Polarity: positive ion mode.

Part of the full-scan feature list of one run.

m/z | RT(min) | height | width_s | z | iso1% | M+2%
1041.155 | 0.94 | 2.5e2 | 2 | - | - | -
378.055 | 0.94 | 2.1e2 | 2 | 1 | 26 | -
336.056 | 0.95 | 2.5e2 | 3 | - | - | -
664.115 | 0.95 | 2.2e2 | 3 | - | - | -
453.966 | 0.96 | 4.1e2 | 5 | - | - | -
310.093 | 1.44 | 3.2e2 | 9 | - | - | -
308.080 | 1.45 | 2.0e3 | 5 | - | - | -
309.100 | 1.45 | 6.4e2 | 8 | - | - | -
179.053 | 1.45 | 3.7e2 | 8 | 1 | 10 | -
332.136 | 1.83 | 8.0e2 | 4 | 1 | 18 | -
307.084 | 1.88 | 2.0e2 | 3 | 1 | 26 | -
132.105 | 1.97 | 2.5e2 | 2 | 1 | 10 | -
121.067 | 2.00 | 2.9e2 | 3 | 1 | 14 | -
147.048 | 2.04 | 5.7e2 | 3 | - | - | -
132.105 | 2.05 | 2.5e2 | 3 | 1 | 7 | -
538.126 | 2.29 | 1.4e3 | 3 | 1 | 27 | 14
226.074 | 2.39 | 3.7e2 | 4 | 1 | 16 | -
210.079 | 2.42 | 3.3e2 | 3 | - | - | -
240.054 | 2.54 | 4.9e2 | 3 | - | - | -
166.088 | 2.56 | 5.4e2 | 4 | - | - | -
120.082 | 2.56 | 4.3e2 | 3 | 1 | 14 | -
188.074 | 3.22 | 2.8e2 | 3 | 1 | 17 | -
414.160 | 3.34 | 2.1e3 | 2 | - | - | -
252.108 | 3.34 | 1.7e3 | 4 | - | - | -
202.129 | 3.34 | 6.7e2 | 3 | 1 | 19 | 9
862.217 | 3.34 | 5.3e2 | 2 | 1 | 45 | 33
253.117 | 3.34 | 3.6e2 | 4 | - | - | -
548.038 | 3.34 | 3.1e2 | 4 | 1 | 23 | 31
416.166 | 3.34 | 3.1e2 | 3 | - | - | -
254.112 | 3.34 | 2.5e2 | 3 | - | - | -
130.068 | 3.34 | 2.5e2 | 3 | 1 | 17 | -
184.120 | 3.34 | 2.0e2 | 2 | - | - | -
207.063 | 3.35 | 6.6e2 | 3 | 1 | 16 | 9
249.092 | 3.48 | 2.0e2 | 3 | - | - | -
773.210 | 3.72 | 2.9e2 | 4 | 1 | 33 | -
741.221 | 3.73 | 7.6e2 | 3 | 1 | 37 | -
225.078 | 3.82 | 1.1e3 | 3 | - | - | -
440.043 | 3.82 | 3.9e2 | 4 | - | - | -
664.108 | 3.82 | 3.6e2 | 2 | - | - | -
386.123 | 3.82 | 3.1e2 | 4 | - | - | -
635.156 | 3.82 | 3.0e2 | 3 | 1 | 37 | -
665.116 | 3.82 | 2.9e2 | 3 | - | - | -
441.049 | 3.82 | 2.8e2 | 3 | 1 | 28 | -
827.166 | 3.82 | 2.5e2 | 3 | 1 | 45 | -
404.158 | 3.82 | 2.5e2 | 3 | - | - | -
795.229 | 3.82 | 2.3e2 | 3 | 1 | 32 | -
790.274 | 3.82 | 2.1e2 | 3 | 1 | 38 | -
224.074 | 3.82 | 2.1e2 | 4 | - | - | -
208.076 | 3.83 | 3.3e2 | 3 | 1 | 24 | -
399.124 | 3.86 | 3.9e2 | 3 | - | - | -
237.074 | 3.86 | 2.7e2 | 3 | - | - | -
193.130 | 3.91 | 2.6e2 | 3 | - | - | -
757.215 | 3.97 | 1.5e3 | 3 | 1 | 34 | 10
207.069 | 3.97 | 4.6e2 | 3 | 1 | 15 | -
404.159 | 3.97 | 3.0e2 | 4 | - | - | -
225.081 | 3.97 | 2.3e2 | 4 | - | - | -
207.142 | 4.01 | 2.7e2 | 3 | - | - | -
595.165 | 4.25 | 6.6e2 | 3 | 1 | 28 | 7
236.185 | 4.34 | 6.1e2 | 3 | - | - | -
235.559 | 4.34 | 2.2e2 | 2 | - | - | -
160.080 | 4.44 | 2.1e2 | 4 | 1 | 16 | -
237.074 | 4.44 | 2.0e2 | 4 | - | - | -
579.168 | 4.60 | 1.3e3 | 3 | 1 | 31 | -
433.115 | 4.60 | 6.3e2 | 3 | 1 | 24 | -
857.339 | 4.76 | 2.0e2 | 4 | 1 | 49 | 21
207.055 | 4.87 | 1.6e3 | 2 | - | - | -
1075.156 | 4.87 | 9.9e2 | 3 | 1 | 55 | 32
735.083 | 4.87 | 7.2e2 | 4 | 1 | 38 | 26
341.089 | 4.87 | 4.1e2 | 3 | - | - | -
1074.147 | 4.87 | 3.6e2 | 4 | - | - | -
1416.235 | 4.87 | 3.4e2 | 2 | - | - | -
705.126 | 4.87 | 2.8e2 | 4 | 1 | 34 | -
703.147 | 4.87 | 2.4e2 | 4 | 1 | 38 | -
647.122 | 4.88 | 1.4e3 | 4 | 1 | 33 | 12
340.080 | 4.88 | 7.8e2 | 4 | - | - | -
1045.196 | 4.88 | 4.3e2 | 3 | 1 | 58 | -
207.420 | 4.88 | 3.1e2 | 2 | - | - | -
323.080 | 4.88 | 3.0e2 | 4 | 1 | 21 | -
225.080 | 4.88 | 2.8e2 | 4 | - | - | -
358.119 | 4.88 | 2.7e2 | 3 | - | - | -
175.043 | 4.88 | 2.5e2 | 4 | 1 | 15 | -
207.485 | 4.88 | 2.3e2 | 2 | - | - | -
734.076 | 4.88 | 2.2e2 | 4 | - | - | -
325.061 | 4.89 | 2.1e2 | 9 | - | - | -
207.062 | 4.96 | 1.2e3 | 2 | - | - | -
735.082 | 4.96 | 4.6e2 | 3 | - | - | -
734.074 | 4.96 | 3.0e2 | 3 | - | - | -
341.089 | 4.96 | 2.6e2 | 3 | - | - | -
705.124 | 4.96 | 2.4e2 | 3 | 1 | 37 | -
358.117 | 4.96 | 4.8e2 | 3 | - | - | -
435.027 | 4.96 | 3.4e2 | 4 | - | - | -
395.012 | 4.96 | 2.6e2 | 4 | - | - | -
436.029 | 4.96 | 2.2e2 | 4 | - | - | -
575.175 | 5.42 | 6.4e2 | 4 | 1 | 33 | 10
236.119 | 5.89 | 4.3e2 | 5 | - | - | -
398.171 | 5.89 | 2.4e2 | 5 | 1 | 25 | 16
451.082 | 5.89 | 2.1e2 | 5 | 1 | 43 | -
158.966 | 7.94 | 3.2e2 | 379 | - | - | -
387.182 | 8.96 | 1.2e3 | 12 | 1 | 28 | 6
418.226 | 8.99 | 2.7e2 | 27 | - | - | -
